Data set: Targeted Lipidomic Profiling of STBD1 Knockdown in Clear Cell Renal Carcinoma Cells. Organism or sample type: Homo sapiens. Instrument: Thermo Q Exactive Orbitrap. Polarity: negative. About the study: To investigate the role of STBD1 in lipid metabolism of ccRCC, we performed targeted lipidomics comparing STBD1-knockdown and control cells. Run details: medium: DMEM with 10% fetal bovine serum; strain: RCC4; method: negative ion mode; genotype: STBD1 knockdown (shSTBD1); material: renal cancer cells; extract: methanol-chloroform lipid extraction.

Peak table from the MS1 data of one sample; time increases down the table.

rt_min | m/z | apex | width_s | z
1.90 | 1013.729 | 3.1e4 | 6 | -
1.90 | 457.317 | 2.2e4 | 11 | -
1.90 | 239.949 | 2.1e4 | 43 | -
1.90 | 373.223 | 1.6e4 | 20 | -
1.90 | 313.202 | 1.6e4 | 14 | -
1.90 | 275.880 | 1.5e4 | 20 | -
1.90 | 257.212 | 1.5e4 | 26 | -
1.92 | 484.332 | 1.6e5 | 11 | -
1.92 | 621.313 | 7.0e4 | 11 | 1
1.92 | 667.306 | 2.8e4 | 10 | -
1.92 | 668.309 | 2.1e4 | 8 | -
1.92 | 683.283 | 1.7e4 | 8 | -
1.95 | 795.274 | 1.6e5 | 13 | 1
1.95 | 553.326 | 1.6e5 | 10 | 1
1.95 | 506.289 | 1.2e5 | 10 | 1
1.95 | 689.301 | 4.1e4 | 11 | 1
1.95 | 546.282 | 3.3e4 | 16 | -
1.95 | 680.415 | 2.6e4 | 16 | -
1.95 | 1768.784 | 2.6e4 | 8 | -
1.95 | 222.726 | 2.5e4 | 8 | -
1.95 | 280.152 | 2.4e4 | 8 | -
1.95 | 757.289 | 2.2e4 | 8 | -
1.95 | 231.917 | 2.0e4 | 35 | -
1.95 | 242.906 | 1.7e4 | 24 | -
1.95 | 301.956 | 1.6e4 | 8 | -
1.98 | 524.300 | 1.8e5 | 10 | 1
1.98 | 511.305 | 4.6e4 | 15 | 1
1.98 | 368.317 | 2.3e4 | 8 | -
1.98 | 615.296 | 1.7e4 | 8 | -
1.98 | 543.297 | 1.7e4 | 11 | -
1.98 | 605.297 | 1.7e4 | 11 | -
2.00 | 524.336 | 4.2e4 | 11 | -
2.03 | 671.268 | 2.8e4 | 10 | 1
2.03 | 681.297 | 2.2e4 | 10 | -
2.09 | 554.347 | 2.3e4 | 13 | 1
2.11 | 526.352 | 1.3e5 | 12 | 1
2.11 | 504.272 | 4.6e4 | 12 | 1
2.11 | 572.259 | 2.7e4 | 10 | 1
2.11 | 402.302 | 2.2e4 | 12 | -
2.11 | 655.423 | 2.0e4 | 12 | 1
2.20 | 438.300 | 1.3e5 | 11 | 1
2.20 | 600.389 | 1.7e4 | 9 | 1
2.22 | 552.368 | 4.6e4 | 14 | 1
2.22 | 530.287 | 1.7e4 | 11 | -
2.25 | 401.143 | 4.5e4 | 9 | 1
2.25 | 446.141 | 1.8e4 | 9 | 1
2.30 | 464.316 | 3.9e4 | 10 | 1
2.37 | 497.397 | 1.5e4 | 11 | 1
2.41 | 377.143 | 2.4e4 | 9 | -
2.48 | 328.232 | 1.5e4 | 11 | -
2.52 | 271.228 | 1.1e5 | 14 | 1
2.52 | 508.341 | 2.8e4 | 11 | 1
2.52 | 704.338 | 2.3e4 | 11 | 1
2.54 | 636.351 | 4.7e4 | 11 | 1
2.54 | 450.300 | 3.4e4 | 12 | 1
2.54 | 419.302 | 1.8e4 | 10 | -
2.54 | 772.325 | 1.6e4 | 12 | -
2.56 | 523.349 | 2.3e4 | 10 | -
2.59 | 427.159 | 1.1e5 | 9 | 1
2.59 | 594.379 | 3.6e4 | 12 | 1
2.59 | 456.162 | 3.5e4 | 10 | 1
2.59 | 409.273 | 2.0e4 | 9 | -
2.59 | 446.133 | 1.6e4 | 9 | -
2.61 | 472.156 | 6.6e4 | 9 | 1
2.61 | 327.233 | 3.2e4 | 8 | -
2.64 | 327.127 | 2.0e5 | 11 | 1
2.64 | 297.244 | 7.7e4 | 19 | 1
2.64 | 356.130 | 6.8e4 | 10 | 1
2.64 | 328.135 | 5.4e4 | 8 | 1
2.64 | 548.298 | 3.2e4 | 11 | 1
2.64 | 428.188 | 2.6e4 | 11 | -
2.64 | 684.273 | 1.6e4 | 10 | -
2.67 | 372.125 | 3.9e4 | 8 | -
2.67 | 346.101 | 2.5e4 | 8 | -
2.67 | 474.193 | 2.1e4 | 10 | 1
2.67 | 616.285 | 1.8e4 | 11 | -
2.67 | 464.164 | 1.7e4 | 11 | -
2.72 | 506.326 | 1.9e4 | 22 | -
2.75 | 462.255 | 2.2e4 | 12 | -
2.77 | 429.196 | 8.6e4 | 20 | 1
2.80 | 412.193 | 5.3e4 | 18 | 1
2.80 | 667.534 | 4.7e4 | 10 | 1
2.80 | 473.283 | 2.4e4 | 13 | 1
2.80 | 486.193 | 1.5e4 | 10 | -
2.80 | 444.316 | 1.5e4 | 12 | -
2.83 | 353.143 | 1.4e5 | 13 | 1
2.83 | 403.159 | 7.9e4 | 11 | 1
2.83 | 382.146 | 5.8e4 | 11 | 1
2.83 | 398.141 | 4.8e4 | 11 | 1
2.83 | 429.267 | 2.8e4 | 10 | -
2.83 | 454.135 | 2.5e4 | 18 | -
2.83 | 403.267 | 2.1e4 | 11 | -
2.83 | 492.109 | 1.7e4 | 15 | -
2.83 | 372.117 | 1.5e4 | 10 | -
2.86 | 448.157 | 3.6e4 | 11 | -
2.86 | 432.162 | 3.6e4 | 10 | 1
2.86 | 456.132 | 1.5e4 | 18 | -
2.86 | 455.211 | 1.5e4 | 15 | -
2.86 | 303.233 | 1.5e4 | 10 | -
2.91 | 552.368 | 1.8e4 | 16 | 1
2.97 | 458.177 | 3.7e4 | 9 | 1
2.98 | 429.174 | 9.6e4 | 9 | 1
2.98 | 474.172 | 6.1e4 | 11 | 1
2.98 | 342.247 | 4.0e4 | 13 | 1
3.04 | 379.159 | 1.7e5 | 10 | 1
3.04 | 554.383 | 5.5e4 | 14 | 1
3.07 | 424.156 | 5.6e4 | 11 | 1
3.07 | 532.303 | 4.8e4 | 12 | 1
3.07 | 600.291 | 2.6e4 | 12 | 1
3.07 | 398.132 | 2.2e4 | 8 | 1
3.07 | 668.278 | 1.9e4 | 12 | -
3.09 | 408.161 | 4.6e4 | 11 | 1
3.20 | 466.331 | 1.4e5 | 13 | 1
3.20 | 341.143 | 7.0e4 | 10 | 1
3.20 | 370.146 | 2.2e4 | 11 | -
3.20 | 386.141 | 2.0e4 | 9 | -
3.20 | 342.151 | 1.6e4 | 10 | -
3.22 | 551.330 | 2.1e4 | 9 | 1
3.31 | 277.123 | 1.5e4 | 12 | -
3.36 | 587.374 | 5.9e4 | 12 | 1
3.36 | 701.352 | 5.6e4 | 11 | 1
3.36 | 541.369 | 3.2e4 | 11 | -
3.36 | 604.365 | 2.7e4 | 11 | 1
3.39 | 577.345 | 7.5e4 | 12 | 1
3.39 | 367.158 | 4.8e4 | 9 | 1
3.39 | 434.177 | 1.6e4 | 10 | -
3.42 | 405.174 | 3.4e4 | 11 | 1
3.42 | 481.333 | 2.4e4 | 12 | -
3.44 | 450.172 | 2.2e4 | 9 | 1
3.47 | 396.218 | 1.7e5 | 12 | 1
3.49 | 550.283 | 1.8e4 | 13 | 1
3.51 | 533.292 | 4.6e4 | 11 | 1
3.51 | 601.280 | 1.5e4 | 10 | 1
3.65 | 207.836 | 2.1e4 | 68 | -
3.65 | 356.263 | 1.5e4 | 11 | -
3.68 | 403.265 | 2.3e4 | 11 | 1
3.68 | 596.394 | 1.6e4 | 16 | -
3.70 | 299.259 | 4.6e4 | 14 | 1
3.70 | 346.872 | 2.1e4 | 7 | -
3.70 | 405.174 | 2.0e4 | 10 | -
3.70 | 348.870 | 1.6e4 | 6 | -
3.77 | 551.381 | 2.7e4 | 12 | 1
3.77 | 441.203 | 2.2e4 | 11 | -
3.77 | 437.304 | 2.2e4 | 11 | -
3.77 | 447.334 | 1.9e4 | 12 | 1
3.85 | 598.854 | 2.6e4 | 32 | -
3.85 | 507.876 | 2.5e4 | 29 | -
3.85 | 431.190 | 2.1e4 | 13 | 1
3.85 | 780.826 | 1.5e4 | 27 | -
3.88 | 514.893 | 1.4e5 | 25 | -
3.88 | 311.202 | 7.7e4 | 25 | -
3.88 | 371.901 | 3.3e4 | 25 | -
3.88 | 530.867 | 2.9e4 | 24 | -
3.88 | 466.874 | 2.2e4 | 10 | -
3.88 | 367.264 | 2.2e4 | 34 | -
3.88 | 468.897 | 2.2e4 | 29 | -
3.88 | 335.891 | 2.1e4 | 25 | -
3.88 | 495.846 | 2.0e4 | 21 | -
3.88 | 390.874 | 2.0e4 | 5 | -
3.88 | 476.086 | 2.0e4 | 8 | -
3.88 | 338.198 | 1.8e4 | 22 | -
3.88 | 361.164 | 1.8e4 | 25 | -
3.88 | 492.898 | 1.8e4 | 29 | -
3.88 | 244.898 | 1.7e4 | 25 | -
3.88 | 424.911 | 1.7e4 | 25 | -
3.88 | 382.167 | 1.6e4 | 10 | -
3.88 | 560.885 | 1.6e4 | 25 | -
3.88 | 318.875 | 1.6e4 | 21 | -
3.88 | 279.857 | 1.6e4 | 29 | -
3.91 | 396.891 | 9.6e4 | 25 | -
3.91 | 242.943 | 9.6e4 | 25 | -
3.91 | 353.164 | 9.4e4 | 11 | 1
3.91 | 371.153 | 7.3e4 | 11 | 1
3.91 | 255.233 | 6.8e4 | 14 | 1
3.91 | 239.903 | 4.7e4 | 25 | -
3.91 | 440.889 | 4.5e4 | 24 | -
3.91 | 433.113 | 3.4e4 | 11 | -
3.91 | 431.113 | 3.1e4 | 10 | -
3.91 | 514.133 | 3.1e4 | 11 | -
3.91 | 430.114 | 2.8e4 | 10 | -
3.91 | 225.897 | 2.8e4 | 25 | -
3.91 | 427.115 | 2.4e4 | 8 | -
3.91 | 498.915 | 2.3e4 | 25 | -
3.91 | 316.897 | 2.1e4 | 27 | -
3.91 | 215.092 | 2.1e4 | 25 | -
3.91 | 498.138 | 2.0e4 | 8 | -
3.91 | 283.171 | 2.0e4 | 16 | -
3.91 | 372.138 | 1.8e4 | 10 | -
3.91 | 537.124 | 1.8e4 | 8 | -
3.91 | 442.166 | 1.8e4 | 6 | -
3.91 | 322.887 | 1.7e4 | 25 | -
3.91 | 226.966 | 1.7e4 | 24 | -
3.91 | 453.926 | 1.5e4 | 24 | -
3.91 | 432.114 | 1.5e4 | 10 | -
3.91 | 376.904 | 1.5e4 | 30 | -
3.93 | 649.390 | 1.6e5 | 13 | 1
3.93 | 582.881 | 1.0e5 | 27 | -
3.93 | 322.914 | 6.0e4 | 24 | -
3.93 | 439.889 | 4.8e4 | 22 | -
3.93 | 508.877 | 3.9e4 | 25 | -
